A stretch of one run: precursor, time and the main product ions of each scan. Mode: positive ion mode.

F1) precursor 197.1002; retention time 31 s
m/e | relative abundance
83.0492 | 100.00
85.9456 | 13.91
96.0448 | 96.52
101.0597 | 91.30
128.9880 | 19.13
136.9358 | 27.82
153.9827 | 33.04
173.0217 | 20.87
180.1157 | 14.78
197.1033 | 100.00

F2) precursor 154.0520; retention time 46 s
m/e | relative abundance
113.9659 | 7.55
131.9759 | 5.12
134.9396 | 7.82
135.0056 | 7.01
139.0254 | 6.47
142.9663 | 4.85
154.0503 | 100.00

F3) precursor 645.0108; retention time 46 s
m/e | relative abundance
198.9657 | 61.25
220.7456 | 100.00
243.8897 | 45.13
292.9013 | 27.41
344.8571 | 38.71
363.8600 | 41.92
414.0247 | 37.09
422.7450 | 30.63
425.1644 | 70.95
437.0012 | 51.59
446.9902 | 30.63
453.8906 | 35.47
486.8272 | 29.03
505.5358 | 58.06
543.0161 | 33.86
556.6833 | 29.03
563.1127 | 35.47
564.0146 | 29.03
598.9565 | 33.86
622.0328 | 43.53
643.0159 | 51.59
643.2467 | 80.60

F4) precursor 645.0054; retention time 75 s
m/e | relative abundance
267.9417 | 31.81
284.9905 | 26.36
369.8945 | 20.91
371.2428 | 38.18
376.8302 | 23.64
381.1036 | 18.17
401.0116 | 25.46
426.8857 | 26.36
430.8299 | 18.17
506.8949 | 14.55
523.0339 | 26.36
537.2265 | 25.46
540.0007 | 18.17
581.2812 | 21.82
595.3422 | 18.17
619.9767 | 16.36
624.8635 | 14.55
639.9398 | 20.91
645.0096 | 100.00

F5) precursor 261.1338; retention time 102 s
m/e | relative abundance
84.0447 | 11.68
87.0943 | 3.26
132.1013 | 12.37
155.9785 | 2.99
169.0827 | 3.67
184.9695 | 4.08
194.9991 | 2.45
202.0443 | 4.89
219.0960 | 3.26
227.0947 | 3.53
237.9449 | 3.26
237.9780 | 2.58
240.1388 | 3.94
244.1205 | 3.26
254.9334 | 3.26
261.1311 | 100.00

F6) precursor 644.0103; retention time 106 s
m/e | relative abundance
185.9513 | 3.04
240.8990 | 2.75
261.9455 | 4.20
266.0431 | 3.33
334.8237 | 2.75
341.2329 | 2.89
365.0875 | 4.49
374.1427 | 5.36
412.7736 | 3.18
442.8703 | 3.62
454.9076 | 3.47
466.0640 | 3.18
526.9512 | 4.49
528.7916 | 3.18
547.7215 | 3.33
548.1113 | 4.63
575.5651 | 4.20
599.5852 | 7.09
602.0316 | 11.00
603.0823 | 3.62
640.9855 | 3.47
644.0116 | 100.00

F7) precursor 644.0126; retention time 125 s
m/e | relative abundance
244.0172 | 8.33
262.9870 | 7.53
274.0996 | 5.91
282.9258 | 6.72
305.1395 | 10.49
313.0178 | 5.91
369.9163 | 6.45
395.0113 | 6.45
402.8166 | 6.72
426.0243 | 6.18
441.9471 | 9.95
453.1863 | 8.60
479.9869 | 6.72
486.5238 | 7.79
568.1616 | 6.72
573.4672 | 8.87
578.5193 | 6.18
602.0190 | 11.02
617.8934 | 6.72
641.0149 | 9.68
642.0791 | 8.06
644.0057 | 100.00

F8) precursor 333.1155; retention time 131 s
m/e | relative abundance
81.0343 | 7.82
81.0732 | 7.82
84.0823 | 8.09
89.0639 | 9.97
110.9769 | 8.09
143.0153 | 6.47
154.0717 | 5.39
167.0729 | 8.62
175.0514 | 5.93
220.0373 | 7.01
228.2013 | 7.82
232.0865 | 8.89
241.0418 | 11.05
244.8856 | 5.66
251.0809 | 8.62
258.1229 | 5.66
275.1102 | 14.01
311.0386 | 6.47
314.9197 | 7.28
331.0842 | 6.47
331.1463 | 6.47
333.1158 | 100.00

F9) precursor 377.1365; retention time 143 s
m/e | relative abundance
115.9634 | 26.51
117.0601 | 16.67
133.9713 | 17.43
151.0517 | 19.70
198.0487 | 22.73
198.0711 | 21.97
202.0778 | 20.45
210.1129 | 16.67
253.0490 | 15.91
255.1084 | 19.70
255.2328 | 15.91
269.9419 | 18.18
277.9709 | 17.43
286.1136 | 18.18
300.1537 | 18.94
315.0627 | 31.05
319.0558 | 26.51
319.1430 | 100.00
343.0705 | 27.27
350.0650 | 24.24
356.1576 | 26.51
359.1600 | 18.94

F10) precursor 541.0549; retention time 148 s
m/e | relative abundance
156.0123 | 56.69
271.0321 | 100.00
272.0347 | 16.00
273.0266 | 9.69

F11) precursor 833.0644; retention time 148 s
m/e | relative abundance
293.0152 | 100.00
294.0161 | 13.15
295.0087 | 6.65
311.0262 | 5.12
563.0364 | 12.19

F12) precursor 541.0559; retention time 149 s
m/e | relative abundance
116.0280 | 5.65
156.0119 | 59.81
271.0323 | 100.00
272.0351 | 17.43
273.0297 | 15.20

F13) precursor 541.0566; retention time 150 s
m/e | relative abundance
108.0467 | 7.01
116.0305 | 6.87
156.0123 | 43.92
158.0106 | 4.18
271.0317 | 100.00
271.1097 | 4.53
272.0359 | 6.37
273.0336 | 14.45
274.0345 | 5.17

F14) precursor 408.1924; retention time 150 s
m/e | relative abundance
86.0945 | 2.29
146.0661 | 2.57
249.8429 | 2.79
349.1837 | 45.10
350.1897 | 5.86
408.1921 | 100.00

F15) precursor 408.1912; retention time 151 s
m/e | relative abundance
112.0240 | 5.09
144.0182 | 3.34
192.0003 | 3.82
196.2149 | 5.41
224.0627 | 4.29
263.0600 | 3.97
277.0618 | 3.66
298.0985 | 3.97
315.1602 | 3.50
338.0626 | 3.82
341.2364 | 5.72
343.0708 | 3.82
349.1357 | 9.22
349.1835 | 49.44
350.1870 | 9.38
351.1810 | 4.13
359.2495 | 4.45
362.1769 | 3.82
364.1989 | 4.29
370.0735 | 5.25
371.1124 | 4.13
408.1906 | 100.00

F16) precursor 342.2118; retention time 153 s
m/e | relative abundance
98.0929 | 13.87
109.0250 | 5.91
116.1038 | 10.68
120.0799 | 5.45
124.1154 | 7.95
140.0745 | 8.64
144.1025 | 100.00
145.1066 | 12.04
163.0696 | 6.36
170.1198 | 86.79
171.1226 | 13.40
216.9439 | 5.91
216.9829 | 6.59
230.0524 | 6.36
236.0750 | 10.00
270.1839 | 7.04
280.9241 | 7.04
282.0622 | 6.14
295.1757 | 7.28
296.2014 | 8.18
307.1082 | 5.91
342.2104 | 31.81

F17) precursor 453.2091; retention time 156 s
m/e | relative abundance
116.0679 | 5.69
125.0303 | 5.69
153.0387 | 8.06
153.0894 | 6.87
223.0737 | 4.98
225.0638 | 5.21
246.0502 | 6.40
254.9289 | 6.40
255.1108 | 5.45
261.1119 | 5.69
289.0320 | 4.98
296.1959 | 6.87
314.8060 | 9.95
341.2352 | 6.63
405.8674 | 7.35
407.1966 | 9.48
409.0117 | 6.40
427.1803 | 5.69
433.0861 | 4.98
434.1844 | 5.21
451.2123 | 5.92
453.2116 | 100.00

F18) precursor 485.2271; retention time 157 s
m/e | relative abundance
175.0117 | 7.34
176.0909 | 10.33
180.1002 | 25.00
188.1436 | 8.70
197.0853 | 7.07
224.1052 | 21.74
229.1659 | 8.15
230.0874 | 7.34
251.0792 | 7.61
266.0765 | 7.34
283.1266 | 7.34
288.1195 | 9.24
295.1575 | 21.19
307.0961 | 13.05
316.1339 | 8.70
316.1742 | 11.96
350.1967 | 8.97
379.1244 | 9.24
423.2311 | 100.00
424.2289 | 17.66
483.1476 | 7.61
485.2260 | 28.81

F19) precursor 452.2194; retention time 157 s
m/e | relative abundance
172.8496 | 3.21
252.9673 | 3.12
393.2095 | 68.19
394.2037 | 4.81
395.2181 | 5.05
415.6876 | 3.93
433.2623 | 2.88
452.2195 | 100.00

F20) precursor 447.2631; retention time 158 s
m/e | relative abundance
87.0454 | 25.20
89.0602 | 36.99
91.0768 | 6.30
103.0382 | 31.52
131.0696 | 6.71
133.0860 | 37.67
147.0647 | 14.79
177.1140 | 23.29
178.1253 | 5.48
191.0924 | 10.82
221.1351 | 5.34
258.1995 | 4.79
265.1619 | 9.31
279.1497 | 9.04
313.7932 | 5.21
339.2169 | 5.62
366.0527 | 4.79
393.2065 | 24.52
429.2291 | 100.00
430.2325 | 13.98
431.2409 | 5.48
447.2655 | 7.67

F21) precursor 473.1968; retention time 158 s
m/e | relative abundance
89.0608 | 8.59
131.0743 | 5.82
149.1015 | 6.37
162.0414 | 8.86
193.0549 | 13.29
209.0342 | 6.37
209.0696 | 5.54
243.1221 | 7.48
247.0570 | 9.97
280.8328 | 6.65
327.1008 | 8.59
353.2002 | 7.76
354.1416 | 8.03
385.0498 | 8.31
399.0812 | 6.37
399.1432 | 6.09
405.1497 | 9.69
425.1680 | 6.37
431.0027 | 14.40
439.2267 | 7.20
451.4862 | 5.82
473.1945 | 100.00

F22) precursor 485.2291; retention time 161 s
m/e | relative abundance
180.1028 | 24.85
181.1110 | 11.30
182.1212 | 11.30
209.1016 | 7.34
210.0890 | 7.34
224.1059 | 9.61
244.1354 | 13.94
295.1561 | 21.47
298.1467 | 14.12
316.1768 | 12.62
317.1897 | 11.49
350.2075 | 8.10
364.2087 | 9.23
408.2042 | 10.74
421.2114 | 11.49
423.1707 | 9.61
423.2283 | 100.00
424.2289 | 35.79
425.2341 | 8.47
439.2195 | 7.91
467.2202 | 51.22
485.2316 | 46.34

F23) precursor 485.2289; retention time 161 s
m/e | relative abundance
180.1021 | 4.91
423.2285 | 29.71
424.2318 | 13.34
467.2186 | 20.46
468.2226 | 5.54
482.2655 | 100.00
483.2682 | 35.86
485.2336 | 7.73

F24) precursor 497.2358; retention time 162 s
m/e | relative abundance
156.9714 | 4.49
188.9706 | 4.70
207.0741 | 4.91
261.8191 | 4.49
289.1216 | 8.54
299.0826 | 5.98
326.2054 | 5.55
332.1047 | 4.27
343.1115 | 5.34
355.1644 | 8.12
378.0978 | 4.70
378.4117 | 6.62
383.1360 | 4.27
399.0033 | 7.69
435.2633 | 4.70
443.9497 | 7.05
450.0589 | 4.91
452.0627 | 7.48
472.7784 | 4.27
495.0746 | 4.27
495.2474 | 22.86
497.2343 | 100.00

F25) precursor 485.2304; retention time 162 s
m/e | relative abundance
423.2289 | 17.71
424.2315 | 8.38
467.2174 | 8.15
482.2657 | 100.00
483.2664 | 30.25
485.2296 | 6.79

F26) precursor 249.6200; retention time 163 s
m/e | relative abundance
84.9596 | 26.31
109.0103 | 26.31
125.0966 | 22.11
135.0808 | 30.53
145.0159 | 30.53
157.1002 | 19.99
160.0559 | 26.31
161.0649 | 100.00
174.0755 | 36.84
174.0979 | 30.53
177.0770 | 47.37
181.0378 | 23.16
183.0794 | 68.42
189.0463 | 22.11
195.1421 | 37.89
205.0912 | 65.27
218.1020 | 36.84
227.1055 | 77.87
233.0700 | 48.42
247.0113 | 33.68

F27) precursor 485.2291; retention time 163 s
m/e | relative abundance
180.1026 | 7.20
181.1098 | 4.44
295.1599 | 4.08
423.2295 | 35.77
424.2343 | 8.59
467.2165 | 14.72
468.2212 | 5.65
482.2667 | 100.00
483.2668 | 39.33
485.2312 | 8.73

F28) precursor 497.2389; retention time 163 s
m/e | relative abundance
437.2338 | 6.61
495.2421 | 100.00
497.2408 | 16.99

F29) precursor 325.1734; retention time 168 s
m/e | relative abundance
84.0910 | 6.92
118.0847 | 7.78
122.0660 | 9.51
126.0906 | 16.71
136.0760 | 9.80
138.9609 | 6.63
164.0714 | 100.00
165.0748 | 12.39
166.0483 | 8.36
167.0890 | 6.92
169.0174 | 7.50
182.0795 | 59.96
183.0887 | 30.54
192.0674 | 6.92
213.1433 | 7.50
220.0889 | 8.94
228.1097 | 6.92
248.9851 | 7.20
265.1270 | 10.66
290.0149 | 7.20
308.1425 | 9.22
325.1733 | 18.44

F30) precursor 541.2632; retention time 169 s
m/e | relative abundance
481.2643 | 17.49
482.2674 | 4.92
539.2665 | 100.00
541.2653 | 36.72

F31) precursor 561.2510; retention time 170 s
m/e | relative abundance
151.0341 | 6.93
218.8823 | 15.20
227.9213 | 5.33
236.0748 | 6.93
241.0727 | 6.13
277.0461 | 5.87
298.1021 | 6.40
323.1658 | 6.67
349.1977 | 8.53
383.1296 | 6.13
387.9755 | 6.40
425.5229 | 5.87
429.1728 | 5.60
445.0538 | 6.40
460.2282 | 6.40
483.8693 | 5.60
494.2657 | 7.20
502.2111 | 6.40
558.2532 | 6.13
559.2596 | 6.13
559.2795 | 11.20
561.2489 | 100.00

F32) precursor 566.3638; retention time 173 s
m/e | relative abundance
89.0604 | 30.42
133.0858 | 36.28
177.1120 | 16.87
547.3329 | 56.25
548.3336 | 11.21
564.3581 | 100.00
566.3632 | 5.32

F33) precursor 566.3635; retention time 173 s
m/e | relative abundance
89.0608 | 25.12
133.0857 | 24.26
177.1140 | 12.48
547.3327 | 58.50
548.3346 | 14.95
549.3351 | 5.59
564.3597 | 100.00
566.3636 | 7.82

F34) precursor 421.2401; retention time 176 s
m/e | relative abundance
120.0812 | 6.98
154.0517 | 10.16
172.9376 | 8.57
195.1351 | 9.52
211.1368 | 7.62
257.9183 | 10.16
259.0883 | 8.89
267.0052 | 7.62
287.9825 | 8.25
295.1306 | 6.67
318.0294 | 8.25
326.8358 | 8.89
347.0403 | 10.47
355.1831 | 9.20
370.3206 | 10.79
384.2024 | 7.93
385.2677 | 7.30
393.2279 | 9.84
403.1341 | 12.38
405.1086 | 7.62
419.2233 | 14.92
421.2390 | 100.00

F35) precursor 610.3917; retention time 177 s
m/e | relative abundance
89.0602 | 43.48
133.0864 | 30.00
177.1126 | 16.27
221.1375 | 4.17
591.3602 | 50.49
592.3652 | 13.45
608.3853 | 100.00
610.3885 | 7.13

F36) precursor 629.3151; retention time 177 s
m/e | relative abundance
220.1048 | 2.96
235.0441 | 2.80
253.8562 | 3.74
254.9612 | 3.74
278.8169 | 3.74
323.1035 | 2.80
376.8731 | 3.58
406.8782 | 3.74
455.3052 | 5.14
465.8526 | 5.14
468.3918 | 3.27
477.9947 | 4.52
543.7784 | 2.80
544.4684 | 5.29
566.9940 | 3.12
573.0447 | 3.58
597.1685 | 4.05
614.3013 | 2.65
627.1794 | 4.67
627.2590 | 2.80
627.3160 | 14.01
629.3111 | 100.00

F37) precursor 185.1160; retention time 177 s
m/e | relative abundance
81.0702 | 7.84
114.9696 | 12.74
116.9720 | 11.77
138.1230 | 10.46
155.9777 | 5.55
181.9544 | 8.50
185.1154 | 100.00

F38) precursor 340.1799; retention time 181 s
m/e | relative abundance
89.0554 | 1.60
105.0696 | 1.75
130.0668 | 1.98
131.0492 | 1.98
171.1213 | 2.21
181.0958 | 1.60
188.1001 | 2.44
210.1281 | 2.67
213.1363 | 2.67
230.1292 | 1.91
266.0692 | 1.75
293.1496 | 3.05
295.1932 | 2.06
299.0165 | 2.75
310.1021 | 1.91
323.6762 | 1.83
324.1897 | 1.98
324.2130 | 1.83
337.1236 | 2.90
338.1090 | 2.14
338.1827 | 2.44
340.1788 | 100.00

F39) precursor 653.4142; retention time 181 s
m/e | relative abundance
89.0603 | 65.82
131.0696 | 8.07
133.0864 | 82.13
134.0907 | 6.14
177.1130 | 28.84
265.1697 | 3.80
283.1784 | 5.55
309.1893 | 5.64
397.2536 | 6.55
441.2706 | 3.62
591.3601 | 4.08
635.3845 | 89.35
636.3928 | 30.95
637.3909 | 4.17
653.4157 | 100.00

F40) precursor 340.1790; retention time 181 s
m/e | relative abundance
89.0603 | 2.28
110.0593 | 1.35
137.1308 | 1.30
144.0757 | 2.70
149.0540 | 1.56
164.0683 | 1.45
166.0907 | 1.82
170.1162 | 1.45
182.0807 | 1.50
195.0693 | 1.66
207.0548 | 1.71
221.1409 | 2.96
253.0121 | 1.19
260.1243 | 1.35
301.0717 | 1.25
313.9971 | 1.35
325.1024 | 1.71
325.3721 | 1.97
329.6926 | 2.28
332.2241 | 1.76
338.1658 | 3.79
340.1792 | 100.00

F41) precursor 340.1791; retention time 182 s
m/e | relative abundance
89.0560 | 5.50
96.0873 | 1.92
142.0365 | 2.62
164.0805 | 2.36
177.1046 | 2.18
182.0776 | 2.71
205.0704 | 2.62
212.9977 | 2.45
215.0248 | 2.18
217.1000 | 1.75
252.1605 | 2.45
273.0557 | 2.01
276.9080 | 2.71
279.2415 | 2.10
281.1229 | 2.01
293.1808 | 1.57
294.9621 | 1.57
304.0286 | 2.45
311.9682 | 2.88
337.6664 | 2.01
338.1957 | 2.71
340.1804 | 100.00

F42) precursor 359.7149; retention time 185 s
m/e | relative abundance
89.0599 | 100.00
92.8820 | 19.20
122.0652 | 12.12
133.0857 | 74.05
144.0786 | 75.73
145.0157 | 17.84
153.0250 | 13.46
166.0893 | 77.41
175.0938 | 14.14
177.1121 | 27.94
183.0829 | 12.80
188.1064 | 93.96
210.1187 | 50.84
232.1294 | 23.23
251.0791 | 22.90
271.1375 | 12.80
321.1251 | 16.51
337.1725 | 25.93
340.2152 | 14.82
340.7262 | 18.51
351.1976 | 48.13
351.7037 | 37.03

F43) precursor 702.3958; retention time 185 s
m/e | relative abundance
259.0959 | 1.87
502.5154 | 1.70
702.3984 | 100.00

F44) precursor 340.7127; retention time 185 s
m/e | relative abundance
80.0556 | 16.99
89.0601 | 100.00
90.0619 | 12.50
102.0682 | 32.89
111.0735 | 12.62
124.0809 | 22.45
133.0856 | 95.85
145.0615 | 4.00
146.0943 | 16.99
155.1010 | 17.71
177.1126 | 34.11
178.1198 | 4.61
199.1247 | 13.83
221.1374 | 5.83
243.0030 | 4.61
243.1542 | 8.62
319.1399 | 4.97
339.1564 | 5.10

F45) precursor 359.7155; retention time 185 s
m/e | relative abundance
89.0602 | 97.65
90.0634 | 29.10
101.9147 | 15.71
103.0375 | 13.38
133.0850 | 80.93
144.0774 | 90.28
153.0858 | 11.04
166.0925 | 78.27
175.0941 | 18.39
177.1101 | 17.06
188.1041 | 100.00
199.1266 | 11.37
210.1152 | 33.10
217.1055 | 14.71
221.1409 | 26.41
232.1270 | 31.77
251.0797 | 12.71
254.1477 | 51.83
276.9842 | 13.38
277.0951 | 15.05
351.2028 | 54.18
351.7045 | 23.41

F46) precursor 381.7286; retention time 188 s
m/e | relative abundance
89.0607 | 100.00
95.0845 | 6.87
102.0670 | 14.64
115.9639 | 8.20
124.0801 | 7.10
133.0857 | 36.60
144.0778 | 39.48
166.0944 | 7.98
171.0567 | 7.76
177.1142 | 35.03
178.1166 | 10.64
188.1031 | 53.86
210.1186 | 38.35
221.1407 | 14.20
230.1607 | 8.42
233.0805 | 8.42
257.2542 | 7.10
328.1549 | 9.09
329.1870 | 10.64
362.7196 | 6.87
373.2172 | 28.83
373.7321 | 9.53

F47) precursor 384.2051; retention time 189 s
m/e | relative abundance
89.0625 | 5.40
90.0635 | 2.06
108.1319 | 1.58
133.0878 | 3.92
144.0788 | 1.63
146.0938 | 1.48
153.0805 | 1.53
166.0900 | 5.26
188.1045 | 5.12
193.0378 | 2.06
196.0968 | 1.77
198.0912 | 1.82
210.1163 | 1.53
254.1505 | 3.35
296.9851 | 1.67
330.8822 | 1.58
361.7006 | 2.25
373.2104 | 2.49
373.7135 | 3.35
381.6942 | 4.59
382.1896 | 1.77
384.2061 | 100.00

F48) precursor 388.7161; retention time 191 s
m/e | relative abundance
89.0629 | 100.00
103.0731 | 35.14
124.0829 | 54.06
132.0740 | 51.34
146.0439 | 56.75
173.0826 | 35.14
177.1068 | 37.84
204.0692 | 35.14
225.0731 | 33.78
232.1332 | 60.81
240.1139 | 43.25
247.1033 | 33.78
255.1175 | 33.78
262.9193 | 32.44
268.0687 | 37.84
318.2445 | 54.06
336.6692 | 39.19
357.1933 | 36.48
364.4189 | 36.48
378.0005 | 35.14
382.7361 | 64.88
388.7131 | 36.48

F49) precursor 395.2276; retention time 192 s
m/e | relative abundance
87.0421 | 5.03
89.0604 | 68.12
102.0719 | 9.39
131.0695 | 5.82
133.0856 | 100.00
134.0936 | 4.90
144.0791 | 20.51
145.0741 | 4.63
155.0975 | 7.67
164.1105 | 6.35
166.0896 | 25.12
177.1127 | 31.23
188.1035 | 46.70
193.1001 | 4.90
210.1204 | 13.49
218.1511 | 5.55
221.1436 | 7.28
232.1321 | 15.34
243.1494 | 12.56
276.1671 | 6.09
283.1729 | 5.95
309.1924 | 5.42

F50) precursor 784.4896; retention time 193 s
m/e | relative abundance
87.0380 | 5.79
89.0596 | 52.64
90.0614 | 5.45
103.0453 | 5.79
133.0886 | 29.30
136.0756 | 5.28
161.1143 | 4.77
177.1171 | 17.54
178.1134 | 5.79
283.1776 | 6.13
309.1988 | 4.94
328.2138 | 5.28
447.2299 | 4.94
485.3016 | 6.81
532.2339 | 5.45
536.0627 | 4.94
767.4605 | 19.42
768.4493 | 5.62
771.4863 | 7.50
774.9666 | 5.62
782.3822 | 5.79
784.4843 | 100.00

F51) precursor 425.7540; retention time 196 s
m/e | relative abundance
89.0602 | 100.00
90.0686 | 12.12
133.0861 | 52.88
144.0775 | 38.57
166.0914 | 74.95
173.0813 | 10.47
177.1134 | 67.48
188.1056 | 54.54
210.1220 | 25.90
218.1065 | 14.05
219.0754 | 13.77
232.1294 | 40.77
254.1462 | 19.56
265.1651 | 14.05
276.1597 | 28.93
337.1779 | 11.02
342.1936 | 13.22
406.2491 | 24.52
406.7420 | 16.81
406.7663 | 11.57
417.2319 | 39.11
417.7456 | 49.58

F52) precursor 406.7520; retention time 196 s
m/e | relative abundance
80.0519 | 12.44
87.0455 | 12.68
89.0611 | 100.00
90.0663 | 16.17
102.0671 | 13.43
103.0421 | 8.95
111.0748 | 7.71
124.0822 | 35.33
125.0914 | 9.45
126.0960 | 10.45
133.0872 | 74.37
149.1373 | 9.20
155.1005 | 64.16
156.1000 | 7.96
165.1441 | 10.45
168.1090 | 30.10
177.1140 | 51.22
221.1387 | 11.44
234.1503 | 9.45
243.1488 | 9.20
387.1744 | 7.21
405.2376 | 15.42

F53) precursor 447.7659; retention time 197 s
m/e | relative abundance
89.0601 | 100.00
133.0859 | 67.29
134.0880 | 8.35
144.0774 | 40.19
155.0976 | 9.71
166.0903 | 80.83
177.1124 | 55.78
188.1029 | 28.22
221.1465 | 13.32
232.1367 | 30.70
254.1451 | 49.67
276.1476 | 18.51
277.1624 | 9.71
283.1762 | 12.87
373.7158 | 9.25
384.2409 | 8.58
425.0094 | 8.80
428.2619 | 22.12
428.7616 | 10.84
436.7781 | 13.55
437.2765 | 9.93
439.2592 | 72.26

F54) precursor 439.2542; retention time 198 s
m/e | relative abundance
89.0596 | 100.00
102.0686 | 9.88
124.0835 | 5.26
131.0704 | 7.80
133.0862 | 94.09
144.0783 | 9.71
155.1005 | 16.48
166.0898 | 36.55
168.1069 | 6.69
177.1134 | 60.25
178.1139 | 5.49
188.1041 | 31.76
199.1259 | 8.92
210.1198 | 16.48
219.1166 | 5.26
221.1414 | 19.82
232.1240 | 9.31
243.1546 | 10.51
254.1463 | 15.12
265.1643 | 6.53
428.2712 | 8.04
439.2484 | 6.69

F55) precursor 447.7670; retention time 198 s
m/e | relative abundance
80.0559 | 13.04
89.0601 | 100.00
133.0874 | 42.85
144.0773 | 24.65
155.1030 | 14.45
166.0890 | 18.84
177.1134 | 26.71
188.1018 | 29.69
199.1277 | 10.32
210.1181 | 18.46
221.1378 | 15.87
232.1342 | 16.91
254.1477 | 16.52
265.1692 | 13.04
277.1026 | 8.51
415.2742 | 7.61
417.2361 | 7.48
418.2457 | 8.78
428.2675 | 13.67
437.2779 | 12.51
439.2560 | 28.39
439.7533 | 12.13

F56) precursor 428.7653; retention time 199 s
m/e | relative abundance
80.0558 | 10.28
87.0406 | 4.27
89.0600 | 81.05
99.9862 | 4.04
102.0687 | 12.93
124.0825 | 7.51
131.0740 | 7.86
133.0860 | 100.00
134.0908 | 8.66
142.9817 | 4.50
146.0874 | 9.24
151.0960 | 4.16
151.8176 | 4.04
155.1008 | 44.68
164.1010 | 6.46
168.1084 | 4.04
177.1137 | 49.66
199.1256 | 17.79
221.1377 | 9.24
243.1514 | 6.46
309.1877 | 8.89

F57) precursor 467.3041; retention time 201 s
m/e | relative abundance
88.0502 | 13.49
89.0598 | 91.02
133.0844 | 100.00
144.0772 | 16.58
148.0614 | 13.49
166.0910 | 26.98
177.1108 | 26.98
188.1049 | 46.34
199.1284 | 16.86
210.1208 | 58.45
232.1332 | 20.51
243.1524 | 17.70
254.1459 | 17.42
450.2959 | 12.93
450.7833 | 25.56
458.7894 | 16.02
459.2953 | 12.65
461.2687 | 49.71
461.7931 | 19.95
464.2502 | 13.49
465.2201 | 15.45
465.7567 | 17.14

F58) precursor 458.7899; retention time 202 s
m/e | relative abundance
87.0425 | 5.47
89.0602 | 100.00
131.0692 | 8.00
133.0864 | 87.74
144.0773 | 15.87
146.0933 | 6.53
155.1017 | 20.67
164.1059 | 8.94
168.1073 | 12.54
177.1134 | 98.29
178.1171 | 7.20
188.1037 | 18.80
189.1029 | 6.93
199.1265 | 17.74
210.1176 | 9.47
221.1389 | 35.47
243.1521 | 13.60
265.1699 | 13.20
309.1879 | 9.33
450.2712 | 14.79
450.7786 | 11.87
457.2325 | 16.39

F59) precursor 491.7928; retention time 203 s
m/e | relative abundance
89.0597 | 91.21
113.0620 | 10.64
133.0858 | 100.00
144.0780 | 38.62
166.0936 | 44.68
177.1138 | 65.97
188.0907 | 12.32
188.1051 | 15.87
199.1272 | 16.49
205.0404 | 11.90
210.1175 | 27.56
221.1423 | 37.57
232.1325 | 53.22
243.1530 | 18.16
254.1459 | 39.26
265.1667 | 10.64
276.1560 | 22.75
480.8058 | 13.15
481.2938 | 25.46
483.2795 | 68.46
483.7808 | 52.83
484.2819 | 13.99

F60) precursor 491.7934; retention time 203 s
m/e | relative abundance
89.0599 | 89.26
133.0873 | 100.00
134.0896 | 12.44
144.0781 | 16.19
166.0914 | 29.83
177.1119 | 55.91
188.1046 | 65.48
193.0473 | 8.33
210.1211 | 30.91
221.1420 | 24.51
232.1321 | 26.93
239.1514 | 8.81
254.1442 | 19.57
276.1570 | 11.83
472.2873 | 12.08
472.7898 | 12.56
480.8113 | 9.06
481.8058 | 9.18
483.2794 | 69.34
483.7818 | 30.79
484.2816 | 10.14
491.7944 | 40.21

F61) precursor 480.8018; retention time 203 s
m/e | relative abundance
89.0603 | 68.99
90.0647 | 6.02
124.0826 | 14.75
131.0708 | 6.67
133.0861 | 100.00
134.0806 | 5.00
144.0770 | 16.28
166.0889 | 25.90
177.1137 | 38.84
188.1067 | 19.10
195.0993 | 6.79
199.1249 | 18.71
210.1191 | 10.25
221.1427 | 15.12
232.1289 | 10.51
243.1470 | 8.20
265.1624 | 9.61
283.1719 | 8.97
309.1919 | 7.56
450.1431 | 5.64
472.2924 | 8.97
479.2482 | 42.31

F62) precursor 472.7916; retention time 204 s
m/e | relative abundance
80.0531 | 11.74
89.0603 | 84.62
102.0681 | 12.19
103.0375 | 5.24
124.0810 | 10.84
133.0861 | 100.00
134.0914 | 17.70
146.0947 | 11.02
151.0988 | 4.61
155.0993 | 26.46
177.1132 | 71.09
199.1240 | 11.38
221.1393 | 16.63
243.1464 | 8.04
309.1836 | 4.97
329.1555 | 4.97
353.2140 | 4.43
459.2759 | 4.06

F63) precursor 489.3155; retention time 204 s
m/e | relative abundance
89.0600 | 96.58
133.0863 | 100.00
144.0782 | 19.80
177.1128 | 60.74
188.1055 | 38.57
210.1190 | 22.18
218.0994 | 22.52
221.1415 | 38.57
232.1298 | 37.55
254.1401 | 45.73
349.1811 | 15.36
384.9171 | 16.38
472.7997 | 16.04
475.2171 | 13.31
478.7966 | 15.01
480.8096 | 34.13
481.3003 | 16.04
481.8069 | 16.72
483.2795 | 73.05
483.7882 | 13.99
487.7587 | 21.50
489.3109 | 18.09

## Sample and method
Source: Homo sapiens
MS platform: maXis impact HD
Material: stool (fecal swab)
Extract: 90% ethanol-water
Method: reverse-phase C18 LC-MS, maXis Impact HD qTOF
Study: American Gut Phase 1 - Metabolomics
MassIVE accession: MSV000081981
